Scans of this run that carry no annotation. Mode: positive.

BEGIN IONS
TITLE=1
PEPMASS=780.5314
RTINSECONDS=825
128.0838 4
146.9770 40
184.0686 100
185.0718 7
385.2654 5
575.4854 10
576.4896 9
597.4731 30
598.4684 10
599.4781 4
721.4631 29
722.4647 4
723.4667 5
758.5449 5
780.5267 34
END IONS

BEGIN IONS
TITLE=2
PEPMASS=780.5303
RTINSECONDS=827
76.9706 5
133.8522 6
146.9789 52
157.1212 5
162.1288 5
184.0694 100
205.1931 6
239.2255 6
284.0627 5
382.9540 5
387.2789 8
437.8909 5
454.7378 5
465.2264 6
476.1830 5
502.3288 10
575.4892 20
576.4899 10
577.4979 8
597.4697 33
598.4736 12
599.4727 7
603.5191 5
721.4586 24
721.5378 6
722.4637 14
745.6549 5
780.5267 29
END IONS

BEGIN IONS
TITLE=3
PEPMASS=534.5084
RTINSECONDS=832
252.2625 12
264.2612 100
282.2705 15
END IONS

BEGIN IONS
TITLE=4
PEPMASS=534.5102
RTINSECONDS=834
252.2611 12
264.2606 100
264.3119 4
265.2667 9
282.2709 16
520.4932 5
532.4739 4
END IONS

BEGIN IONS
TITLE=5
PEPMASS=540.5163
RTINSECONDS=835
252.2610 13
253.2624 5
256.2560 6
264.2620 100
265.2647 23
266.2752 5
282.2702 16
283.2741 4
284.2857 8
END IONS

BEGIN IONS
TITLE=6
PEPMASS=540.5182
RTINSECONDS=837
252.2617 15
256.2588 10
264.2614 100
265.2642 29
266.2722 10
282.2699 25
283.2747 6
284.2862 9
522.5099 6
END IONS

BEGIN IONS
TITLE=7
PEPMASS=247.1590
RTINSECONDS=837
97.0741 10
103.0525 12
107.0590 17
115.9579 9
119.9603 10
124.0843 100
125.0821 6
137.1047 6
147.0784 5
148.0056 7
148.0853 22
156.0362 8
158.9598 8
164.0854 12
165.1071 18
188.9882 10
189.1101 13
189.1303 8
201.1268 13
205.0927 8
245.1577 6
END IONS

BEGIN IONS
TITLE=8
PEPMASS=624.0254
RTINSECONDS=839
477.9829 7
539.9971 12
558.0074 6
622.0210 100
END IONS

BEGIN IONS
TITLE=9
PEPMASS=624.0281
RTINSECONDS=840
393.9683 5
477.9866 7
540.0025 17
558.0110 7
622.0262 100
END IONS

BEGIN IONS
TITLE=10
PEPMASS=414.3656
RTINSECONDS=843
116.0493 6
125.0728 10
139.9913 8
149.1293 9
168.9895 6
172.1146 8
174.1026 6
192.1408 7
204.1372 7
212.0278 6
229.0212 6
229.9727 14
235.0922 6
246.1803 11
247.1881 8
250.1785 6
277.2390 7
279.0059 6
283.0846 7
299.1316 7
301.1289 6
323.6522 9
343.3171 8
354.4178 6
395.2772 6
398.3444 7
412.3523 7
414.3648 100
END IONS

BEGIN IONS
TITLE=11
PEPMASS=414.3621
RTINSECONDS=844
116.0504 9
117.0481 8
151.0687 8
160.1051 7
172.1089 9
173.1160 12
184.0643 8
213.1443 7
217.1093 11
230.1513 9
240.9624 7
252.1322 12
263.0905 7
272.1889 9
281.1753 10
284.1596 6
298.2628 7
345.2277 8
369.1318 10
369.7048 9
371.1624 7
376.2269 6
396.2719 7
398.2823 8
398.3259 8
411.4485 8
411.4767 8
414.3621 100
END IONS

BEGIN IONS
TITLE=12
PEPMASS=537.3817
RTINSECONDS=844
101.0368 10
127.1024 9
136.9701 7
151.1444 8
158.9578 7
211.0888 10
234.2464 8
240.1578 10
252.2625 22
253.2666 9
256.2556 17
264.2607 100
264.3300 8
265.2631 23
281.2853 8
282.2739 38
283.2831 8
284.2879 9
291.2703 8
334.1278 9
369.2005 9
453.7842 8
490.4911 7
519.3177 8
520.4824 8
522.5178 11
535.3156 42
537.3804 35
END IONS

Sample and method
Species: Homo sapiens
Instrument: maXis
Study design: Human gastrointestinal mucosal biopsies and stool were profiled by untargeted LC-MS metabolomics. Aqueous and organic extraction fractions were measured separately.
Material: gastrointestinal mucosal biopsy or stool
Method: aqueous extract, maXis
Study: Human dataset
